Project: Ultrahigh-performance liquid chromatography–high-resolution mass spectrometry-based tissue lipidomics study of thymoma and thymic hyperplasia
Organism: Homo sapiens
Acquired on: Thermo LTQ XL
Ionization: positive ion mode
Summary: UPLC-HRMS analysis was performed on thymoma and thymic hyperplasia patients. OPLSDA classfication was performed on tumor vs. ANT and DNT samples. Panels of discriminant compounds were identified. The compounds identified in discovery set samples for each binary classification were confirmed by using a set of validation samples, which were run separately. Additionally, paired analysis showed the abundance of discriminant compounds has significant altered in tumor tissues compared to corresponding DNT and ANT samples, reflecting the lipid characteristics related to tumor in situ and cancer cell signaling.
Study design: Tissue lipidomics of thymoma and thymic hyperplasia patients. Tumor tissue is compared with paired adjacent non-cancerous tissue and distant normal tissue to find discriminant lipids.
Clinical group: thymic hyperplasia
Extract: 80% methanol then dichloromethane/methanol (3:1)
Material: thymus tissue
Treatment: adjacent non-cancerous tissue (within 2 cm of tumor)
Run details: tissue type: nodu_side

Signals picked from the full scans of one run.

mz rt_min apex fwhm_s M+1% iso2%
832.701 14.92 2.5e4 47 - -
577.499 14.92 2.0e4 8 - -
710.608 14.92 1.7e4 11 - -
772.273 14.92 1.1e4 17 - -
808.702 14.94 3.9e4 29 49 -
884.732 14.94 3.8e4 17 - -
762.660 14.94 3.4e4 16 - -
782.686 14.94 3.1e4 12 52 -
911.730 14.95 1.0e5 12 50 19
880.759 14.95 8.6e4 16 - -
870.693 14.95 7.5e4 10 45 17
913.766 14.95 6.9e4 23 - -
852.647 14.95 2.0e4 8 - -
838.737 14.95 1.9e4 9 - -
854.666 14.95 1.4e4 22 - -
142.026 14.95 1.3e4 7 - -
802.632 14.97 6.7e4 7 50 -
885.715 14.97 3.0e4 13 - -
927.703 14.97 2.5e4 10 52 24
937.745 14.97 2.2e4 16 69 -
100.754 14.97 1.3e4 8 - -
865.688 14.97 1.3e4 24 - -
932.791 14.98 1.1e5 21 57 -
860.733 14.98 9.3e4 42 57 -
906.258 14.98 6.2e4 6 77 66
885.734 14.98 2.2e4 15 - -
755.558 14.98 1.4e4 14 - -
812.697 15.00 4.7e4 7 - -
384.358 15.00 2.9e4 29 - -
683.573 15.00 2.7e4 6 - -
816.732 15.00 2.0e4 6 - -
199.951 15.00 1.9e4 6 - -
708.514 15.00 1.7e4 10 - -
864.752 15.00 1.5e4 10 - -
853.648 15.00 1.1e4 10 - -
910.748 15.01 5.9e4 17 - -
384.360 15.01 2.7e4 16 - -
886.717 15.01 1.3e4 27 - -
385.342 15.04 1.1e4 14 - -
874.748 15.04 1.1e4 16 - -
810.718 15.06 6.0e4 24 55 -
829.650 15.06 1.7e4 15 - -
784.703 15.06 1.7e4 23 57 -
671.600 15.06 1.4e4 14 - -
760.645 15.07 8.1e4 22 47 -
938.778 15.07 2.8e4 33 57 -
711.649 15.07 1.3e4 22 - -
696.613 15.09 8.3e4 13 - -
818.721 15.09 3.1e4 7 - -
917.719 15.09 1.6e4 40 - -
779.658 15.09 1.3e4 16 - -
794.689 15.09 1.3e4 19 - -
888.742 15.09 1.3e4 18 - -
725.647 15.09 1.1e4 23 - -
789.682 15.09 1.1e4 11 - -
722.628 15.10 3.1e4 9 42 -
670.598 15.10 2.4e4 16 - -
936.763 15.10 1.4e4 27 - -
841.688 15.12 2.1e4 12 55 -
636.629 15.12 1.1e4 9 - -
786.660 15.13 5.2e4 19 - -
867.704 15.13 3.3e4 18 60 -
883.678 15.13 1.8e4 16 60 -
906.731 15.13 1.7e4 13 75 30
199.953 15.13 1.5e4 8 - -
828.656 15.13 1.2e4 6 - -
697.617 15.15 3.4e4 14 - -
812.673 15.15 1.4e4 22 - -
934.806 15.17 7.5e4 13 54 -
882.775 15.17 4.2e4 16 53 17
662.645 15.17 1.4e4 7 - -
804.684 15.17 1.3e4 8 - -
853.725 15.17 1.3e4 16 - -
880.715 15.18 7.4e4 10 54 14
913.747 15.18 6.5e4 4 50 -
831.704 15.18 2.2e4 12 - -
850.749 15.18 1.8e4 18 - -
958.805 15.18 1.3e4 18 75 -
909.693 15.20 3.5e4 10 54 -
812.652 15.20 2.2e4 13 48 -
660.665 15.20 1.3e4 11 - -
893.719 15.21 6.0e4 13 59 -
942.810 15.21 4.8e4 11 62 -
101.644 15.21 1.9e4 8 - -
960.821 15.21 1.5e4 13 70 -
935.709 15.21 1.3e4 20 84 -
919.734 15.23 3.4e4 11 46 -
876.764 15.23 2.7e4 21 52 -
642.602 15.23 2.0e4 41 - -
902.778 15.23 1.4e4 20 - -
840.765 15.23 1.2e4 6 - -
236.113 15.23 1.2e4 19 - -
786.637 15.23 1.2e4 9 - -
748.643 15.24 1.4e4 18 63 -
614.571 15.24 1.1e4 45 - -
170.066 15.26 4.2e4 71 - -
856.715 15.26 4.0e4 18 55 -
940.795 15.26 3.8e4 32 72 -
817.717 15.26 2.2e4 5 - -
643.605 15.26 1.4e4 6 - -
689.569 15.30 3.7e4 13 40 -
843.704 15.30 3.6e4 18 50 -
705.543 15.30 2.7e4 12 - -
812.734 15.32 8.2e4 10 46 15
846.291 15.32 1.9e4 16 60 50
754.655 15.32 1.7e4 11 - -
891.703 15.32 1.4e4 23 - -
577.493 15.32 1.3e4 16 - -
847.738 15.32 1.2e4 6 - -
713.634 15.34 3.9e4 6 - -
384.336 15.34 2.9e4 6 33 -
1076.940 15.34 1.9e4 6 96 24
684.640 15.34 1.8e4 11 - -
684.587 15.34 1.7e4 6 - -
1098.922 15.34 1.5e4 9 88 -
338.334 15.34 1.4e4 9 - -
121.120 15.34 1.3e4 5 - -
102.129 15.34 1.2e4 11 - -
741.599 15.35 2.9e4 11 46 -
757.573 15.35 2.4e4 7 43 -
846.693 15.35 1.5e4 7 43 -
429.492 15.35 1.2e4 7 - -
710.699 15.35 1.2e4 9 - -
869.720 15.37 5.8e4 22 71 -
885.693 15.37 2.9e4 20 54 -
922.723 15.37 2.3e4 9 48 -
981.278 15.37 1.8e4 6 64 48
199.955 15.37 1.6e4 9 - -
710.675 15.37 1.5e4 8 - -
980.275 15.37 1.4e4 8 - -
872.710 15.38 3.2e4 11 64 -
806.686 15.38 3.2e4 12 57 -
198.078 15.38 2.4e4 24 - -
650.644 15.38 2.2e4 12 45 -
920.815 15.38 2.0e4 7 - -
882.732 15.38 1.5e4 18 - -
311.014 15.40 5.2e4 122 - -
843.730 15.40 4.1e4 15 79 19
767.615 15.41 1.5e4 14 57 -
1028.786 15.41 1.3e4 9 70 -
897.739 15.41 1.2e4 10 - -
792.696 15.41 1.1e4 15 - -
198.079 15.43 2.3e4 28 - -
916.820 15.43 1.5e4 15 - -
738.645 15.43 1.5e4 9 - -
783.589 15.43 1.2e4 15 - -
830.663 15.44 6.9e4 8 58 13
898.724 15.44 1.5e4 15 53 -
866.759 15.44 1.2e4 8 - -
1054.803 15.47 1.2e4 12 95 -
855.742 15.49 1.6e4 13 - -
859.679 15.49 1.4e4 8 56 -
937.724 15.49 1.2e4 19 70 -
724.644 15.50 4.1e4 14 42 -
910.806 15.50 3.7e4 8 61 19
384.356 15.50 2.6e4 18 - -
921.750 15.50 2.5e4 19 - -
895.736 15.52 1.0e5 19 48 -
944.826 15.52 4.0e4 23 66 -
842.723 15.52 2.3e4 13 - -
250.956 15.52 1.9e4 99 - -
698.628 15.52 1.9e4 13 45 -
852.764 15.52 1.9e4 12 55 -
750.659 15.55 6.3e4 7 38 -
101.868 15.55 1.7e4 16 - -
230.175 15.55 1.3e4 23 - -
856.747 15.55 1.3e4 15 - -
911.708 15.57 4.0e4 20 63 -
904.794 15.57 2.2e4 14 61 -
922.750 15.57 1.4e4 20 - -
878.780 15.58 3.3e4 17 60 -
880.796 15.58 2.5e4 13 65 -
776.675 15.58 2.3e4 18 - -
384.337 15.60 2.1e4 17 26 -
906.810 15.60 2.0e4 25 68 -
966.811 15.60 1.6e4 19 - -
338.334 15.61 1.2e4 16 - -
800.748 15.64 2.5e4 15 47 21
840.708 15.66 7.3e4 15 50 -
866.724 15.66 4.7e4 20 60 -
184.170 15.66 2.8e4 69 - -
845.720 15.66 2.5e4 10 - -
384.335 15.66 2.3e4 18 - -
920.309 15.66 2.1e4 13 67 60
858.732 15.66 1.1e4 14 - -
205.075 15.68 1.8e4 16 - -
869.785 15.68 1.2e4 15 - -
871.736 15.69 7.6e4 14 62 18
887.709 15.71 3.0e4 15 54 22
741.680 15.71 2.2e4 12 31 -
850.759 15.71 1.8e4 3 - -
122.096 15.71 1.7e4 35 - -
130.159 15.71 1.6e4 47 - -
876.774 15.71 1.4e4 7 - -
849.754 15.71 1.2e4 23 - -
846.723 15.71 1.2e4 7 52 -
897.751 15.72 1.1e5 15 53 13
913.724 15.72 5.0e4 15 55 13
946.842 15.72 3.6e4 18 69 17
743.615 15.72 3.3e4 8 34 -
923.766 15.72 2.0e4 15 80 -
102.092 15.72 1.9e4 7 - -
777.679 15.72 1.1e4 15 - -
102.316 15.74 1.3e4 7 - -
769.630 15.75 3.4e4 7 40 -
785.605 15.75 2.6e4 11 - -
808.702 15.75 2.2e4 12 57 -
759.588 15.75 1.9e4 11 43 24
892.830 15.77 1.2e4 15 46 -
922.838 15.78 4.1e4 13 - -
740.678 15.78 3.2e4 16 - -
834.717 15.78 2.2e4 12 - -
1056.817 15.78 1.1e4 8 - -
821.662 15.80 3.7e4 8 39 16
767.685 15.80 2.5e4 68 59 -
795.646 15.80 2.3e4 11 53 20
811.620 15.80 1.6e4 12 50 -
786.608 15.80 1.2e4 13 - -
819.709 15.80 1.1e4 7 - -
837.635 15.81 2.3e4 9 57 16
918.753 15.83 4.6e4 15 - -
766.679 15.85 2.6e4 8 - -
120.044 15.86 1.2e4 47 - -
919.756 15.88 2.6e4 17 - -
384.337 15.88 2.3e4 15 - -
847.678 15.88 2.2e4 16 65 -
863.652 15.88 2.0e4 14 51 21
752.676 15.89 5.9e4 10 40 10
726.660 15.89 1.6e4 10 53 -
880.718 15.94 1.0e5 18 60 18
116.070 15.94 5.1e4 81 - -
873.693 15.94 2.7e4 14 63 -
908.747 15.94 2.0e4 11 51 28
889.668 15.94 1.9e4 15 65 27
899.708 15.95 5.5e4 9 60 18
915.682 15.95 5.2e4 10 56 15
776.748 15.95 4.9e4 6 46 13
103.131 15.95 4.7e4 47 - -
944.769 15.95 4.6e4 9 54 17
778.691 15.95 4.2e4 16 50 -
804.706 15.95 3.0e4 18 - -
995.329 15.95 2.4e4 12 72 42
994.329 15.95 2.3e4 11 - -
485.467 15.95 1.3e4 23 - -
198.082 15.97 1.7e4 4 - -
436.341 15.99 1.3e4 23 - -
123.055 16.00 5.9e4 416 - -
847.822 16.00 2.7e4 7 53 -
830.723 16.02 2.3e4 16 70 -
899.766 16.03 8.0e4 7 55 14
915.740 16.03 3.1e4 7 54 -
948.857 16.03 2.6e4 12 50 -
925.778 16.03 1.5e4 6 72 -
218.139 16.03 1.4e4 35 - -
198.078 16.05 2.1e4 7 - -
787.620 16.06 1.2e4 10 67 -
882.753 16.08 2.8e4 14 61 -
805.710 16.08 1.6e4 19 - -
797.661 16.09 3.6e4 6 70 -
856.738 16.09 3.3e4 12 67 -
771.647 16.09 2.4e4 6 48 -
813.636 16.09 2.4e4 8 52 -
836.734 16.09 2.0e4 7 - -
769.712 16.09 1.5e4 7 - -
839.652 16.11 4.3e4 9 56 -
823.678 16.13 5.5e4 8 51 21
384.358 16.13 2.7e4 25 - -
795.714 16.13 2.6e4 11 - -
198.075 16.13 2.5e4 5 - -
819.704 16.13 2.0e4 11 - -
1185.035 16.13 1.4e4 6 - -
121.120 16.13 1.2e4 14 - -
845.789 16.14 1.7e4 5 - -
338.330 16.14 1.4e4 7 - -
104.070 16.14 1.1e4 65 - -
356.352 16.14 1.1e4 29 - -
849.694 16.16 6.3e4 16 56 23
865.668 16.16 6.1e4 9 45 -
818.751 16.16 3.5e4 10 34 43
163.226 16.16 2.4e4 6 - -
845.705 16.16 2.2e4 8 - -
818.764 16.16 2.1e4 11 60 73
199.954 16.16 1.7e4 13 - -
211.188 16.16 1.2e4 14 - -
821.730 16.17 4.3e4 10 - -
818.694 16.17 2.1e4 5 - -
338.326 16.17 1.3e4 12 - -
966.428 16.17 1.1e4 8 - -
199.955 16.19 2.5e4 7 - -
800.658 16.19 1.7e4 7 - -
870.825 16.19 1.4e4 14 - -
897.805 16.20 4.2e4 12 - -
844.775 16.20 4.2e4 13 54 -
844.714 16.20 3.9e4 10 63 22
871.712 16.20 3.2e4 5 32 -
870.837 16.20 2.7e4 8 - -
870.664 16.20 2.0e4 9 - -
1068.346 16.20 2.0e4 10 93 -
102.757 16.20 1.9e4 4 - -
844.795 16.20 1.8e4 9 61 -
844.825 16.20 1.7e4 13 - -
217.692 16.20 1.6e4 14 - -
870.856 16.20 1.5e4 8 - -
844.657 16.20 1.5e4 9 - -
799.805 16.20 1.5e4 19 - -
429.532 16.20 1.5e4 17 - -
870.645 16.20 1.4e4 10 - -
966.443 16.20 1.2e4 14 - -
844.697 16.22 3.1e4 8 - -
1150.882 16.22 2.8e4 7 64 -
384.335 16.22 2.4e4 23 - -
199.949 16.22 2.4e4 6 - -
224.196 16.22 2.0e4 10 - -
871.815 16.22 1.6e4 9 - -
384.364 16.22 1.4e4 15 - -
799.793 16.22 1.2e4 10 - -
897.696 16.22 1.2e4 8 - -
917.698 16.23 1.1e5 13 64 -
940.795 16.23 1.6e4 14 - -
938.792 16.23 1.5e4 10 - -
901.723 16.25 1.1e5 14 51 18
946.784 16.25 1.1e5 8 67 -
896.843 16.25 1.8e4 15 70 -
874.762 16.25 1.8e4 11 - -
338.333 16.25 1.7e4 18 - -
104.115 16.25 1.1e4 23 - -
891.683 16.26 8.8e4 14 56 22
198.077 16.26 3.3e4 9 - -
899.808 16.26 2.1e4 9 - -
896.854 16.26 1.9e4 11 67 -
896.685 16.26 1.8e4 8 - -
896.899 16.26 1.7e4 13 - -
870.878 16.26 1.5e4 7 - -
898.734 16.26 1.2e4 8 - -
919.705 16.28 2.2e4 14 - -
1070.346 16.28 1.4e4 11 - -
780.707 16.29 9.3e4 14 47 -
807.727 16.29 6.5e4 11 - -
900.791 16.29 5.5e4 14 - -
871.789 16.29 3.6e4 6 - -
754.691 16.29 2.6e4 18 51 -
849.836 16.29 1.3e4 5 76 -
663.454 16.29 1.1e4 5 - -
1134.888 16.31 4.2e4 5 63 31
1168.886 16.31 1.8e4 5 81 -
1194.902 16.31 1.6e4 9 - -
870.682 16.31 1.3e4 8 - -
830.795 16.32 2.0e4 7 62 -
808.726 16.34 1.8e4 6 - -
122.096 16.34 1.6e4 10 - -
829.707 16.34 1.4e4 31 - -
912.798 16.35 2.2e4 9 - -
768.687 16.35 1.7e4 12 - -
943.713 16.35 1.6e4 6 62 -
1170.902 16.35 1.6e4 16 77 -
952.795 16.35 1.5e4 9 82 -
125.107 16.35 1.4e4 14 - -
896.815 16.37 4.1e4 8 - -
1144.886 16.37 1.8e4 6 87 -
927.740 16.37 1.7e4 6 64 -
976.832 16.37 1.3e4 6 51 -
102.534 16.38 6.8e4 5 - -
102.645 16.38 3.5e4 5 - -
910.783 16.38 1.3e4 7 - -
384.358 16.40 3.1e4 21 - -
384.373 16.40 1.1e4 24 - -
841.669 16.41 3.4e4 7 66 -
384.360 16.41 2.9e4 14 - -
799.679 16.41 2.2e4 6 58 -
820.696 16.41 1.9e4 5 - -
815.654 16.41 1.1e4 4 54 -
825.694 16.43 6.2e4 9 56 -
1187.048 16.43 1.8e4 8 72 -
768.708 16.44 1.1e5 9 41 13
851.710 16.44 8.9e4 15 66 -
867.685 16.44 8.0e4 11 54 15
875.807 16.44 2.8e4 4 - -
1142.366 16.44 1.3e4 4 86 -
873.807 16.46 6.6e4 4 - -
1178.909 16.46 4.7e4 13 84 -
211.692 16.46 2.3e4 9 - -
211.943 16.46 1.4e4 11 - -
1152.893 16.47 8.5e4 9 74 -
966.411 16.47 1.9e4 10 - -
846.796 16.49 9.3e4 9 35 -
904.742 16.49 6.5e4 15 - -
846.712 16.49 5.6e4 11 71 -
847.794 16.49 4.7e4 10 - -
899.848 16.49 2.7e4 11 54 -
429.516 16.49 2.6e4 12 - -
899.880 16.49 2.5e4 9 - -
338.329 16.49 2.5e4 10 - -
273.494 16.49 2.4e4 8 - -
881.757 16.49 2.0e4 14 - -
846.636 16.49 1.9e4 13 - -
873.139 16.49 1.7e4 8 - -
846.852 16.49 1.5e4 5 - -
618.501 16.49 1.3e4 14 - -
218.321 16.49 1.3e4 7 - -
873.731 16.50 8.9e4 9 23 -
